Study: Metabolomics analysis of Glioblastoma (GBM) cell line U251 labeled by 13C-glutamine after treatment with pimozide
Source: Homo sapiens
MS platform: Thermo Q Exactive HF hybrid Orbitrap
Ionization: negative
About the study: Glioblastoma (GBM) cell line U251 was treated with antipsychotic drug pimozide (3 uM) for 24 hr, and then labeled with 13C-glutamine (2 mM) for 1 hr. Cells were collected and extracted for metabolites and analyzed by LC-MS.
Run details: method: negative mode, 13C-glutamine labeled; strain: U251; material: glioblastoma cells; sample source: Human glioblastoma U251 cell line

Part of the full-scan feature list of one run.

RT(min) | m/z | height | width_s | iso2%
4.75 | 451.025 | 1.2e5 | 1 | -
4.75 | 222.984 | 5.1e5 | 1 | -
4.75 | 158.988 | 3.1e5 | 1 | -
4.75 | 133.008 | 1.9e5 | 1 | -
4.75 | 235.064 | 1.6e5 | 1 | -
4.75 | 413.028 | 1.4e5 | 2 | -
4.75 | 404.999 | 1.4e5 | 2 | -
4.75 | 747.568 | 1.2e5 | 2 | -
4.75 | 189.077 | 2.5e5 | 2 | -
4.75 | 240.992 | 1.8e5 | 3 | -
4.75 | 159.007 | 2.2e5 | 2 | -
4.75 | 381.021 | 1.8e5 | 2 | -
4.75 | 309.137 | 1.6e5 | 1 | -
4.75 | 387.011 | 1.6e5 | 4 | -
4.76 | 167.038 | 6.5e5 | 2 | -
4.76 | 179.035 | 5.8e5 | 1 | -
4.76 | 175.061 | 5.4e5 | 1 | -
4.76 | 152.997 | 2.1e5 | 2 | -
4.76 | 135.045 | 1.2e5 | 1 | -
4.76 | 87.045 | 1.3e5 | 2 | -
4.76 | 223.064 | 1.1e5 | 1 | -
4.76 | 295.122 | 5.5e5 | 1 | -
4.76 | 193.052 | 2.4e5 | 3 | -
4.77 | 342.087 | 5.0e5 | 1 | -
4.77 | 126.905 | 1.9e5 | 2 | -
4.77 | 148.007 | 1.6e5 | 2 | -
4.77 | 259.816 | 1.2e5 | 2 | -
4.77 | 212.911 | 1.1e6 | 1 | -
4.77 | 248.960 | 8.4e5 | 1 | -
4.77 | 173.046 | 3.3e5 | 4 | -
4.77 | 210.986 | 1.4e5 | 2 | -
4.77 | 257.908 | 1.2e5 | 1 | -
4.77 | 213.919 | 1.1e5 | 1 | -
4.78 | 180.973 | 1.2e5 | 2 | -
4.78 | 209.095 | 1.1e5 | 1 | -
4.78 | 119.035 | 2.0e5 | 2 | -
4.79 | 352.875 | 2.6e5 | 2 | -
4.79 | 354.872 | 2.5e5 | 2 | -
4.79 | 316.898 | 1.7e5 | 2 | -
4.79 | 158.046 | 1.5e5 | 2 | -
4.79 | 291.959 | 3.8e5 | 2 | 7
4.79 | 114.056 | 3.6e5 | 2 | -
4.79 | 314.055 | 1.5e5 | 2 | -
4.79 | 197.012 | 4.5e5 | 1 | -
4.79 | 167.002 | 2.4e5 | 1 | -
4.79 | 416.122 | 1.8e5 | 1 | -
4.79 | 264.944 | 1.8e5 | 1 | -
4.79 | 219.947 | 1.4e5 | 1 | -
4.80 | 355.003 | 1.5e5 | 2 | -
4.80 | 137.011 | 4.3e5 | 2 | -
4.80 | 364.102 | 2.8e5 | 1 | -
4.80 | 160.062 | 2.4e5 | 2 | -
4.80 | 209.048 | 1.1e5 | 1 | -
4.80 | 88.040 | 5.7e5 | 2 | -
4.80 | 204.993 | 4.4e5 | 2 | -
4.80 | 273.030 | 3.8e5 | 2 | -
4.80 | 349.013 | 2.7e5 | 3 | -
4.80 | 223.028 | 2.5e5 | 1 | -
4.80 | 331.022 | 2.3e5 | 2 | -
4.80 | 302.066 | 1.7e5 | 1 | -
4.80 | 195.033 | 1.6e5 | 3 | -
4.80 | 378.118 | 1.5e5 | 1 | -
4.80 | 388.502 | 1.4e5 | 2 | -
4.80 | 536.131 | 1.3e5 | 1 | -
4.80 | 300.040 | 1.3e5 | 2 | -
4.80 | 369.020 | 1.2e5 | 3 | -
4.80 | 237.080 | 1.2e5 | 3 | -
4.80 | 317.022 | 9.6e5 | 2 | -
4.80 | 146.082 | 8.9e5 | 1 | -
4.80 | 286.090 | 6.7e5 | 2 | -
4.80 | 363.027 | 6.2e5 | 2 | -
4.80 | 334.023 | 4.6e5 | 1 | -
4.80 | 459.196 | 4.4e5 | 2 | -
4.80 | 285.000 | 4.1e5 | 3 | -
4.80 | 316.034 | 3.9e5 | 2 | -
4.80 | 299.016 | 2.4e5 | 2 | -
4.80 | 316.081 | 2.0e5 | 2 | -
4.80 | 287.011 | 1.7e5 | 2 | -
4.80 | 210.958 | 1.7e5 | 2 | -
4.80 | 113.003 | 1.7e5 | 5 | -
4.80 | 157.901 | 1.6e5 | 2 | -
4.80 | 225.080 | 1.6e5 | 1 | -
4.80 | 330.101 | 1.6e5 | 2 | -
4.80 | 254.989 | 1.4e5 | 2 | -
4.80 | 178.881 | 1.3e5 | 1 | -
4.80 | 255.020 | 1.2e5 | 1 | -
4.80 | 249.018 | 1.2e5 | 4 | -
4.81 | 277.086 | 5.5e5 | 1 | -
4.81 | 267.009 | 4.3e5 | 3 | -
4.81 | 352.998 | 4.0e5 | 2 | -
4.81 | 207.033 | 3.9e5 | 1 | -
4.81 | 301.026 | 3.1e5 | 2 | -
4.81 | 337.002 | 3.1e5 | 2 | -
4.81 | 302.990 | 1.4e5 | 2 | -
4.81 | 348.112 | 1.3e5 | 1 | -
4.81 | 303.083 | 4.5e5 | 5 | -
4.81 | 346.112 | 3.1e5 | 2 | -
4.81 | 135.895 | 3.0e5 | 15 | -
4.81 | 342.968 | 5.4e5 | 2 | 66
4.81 | 309.101 | 2.5e5 | 2 | -
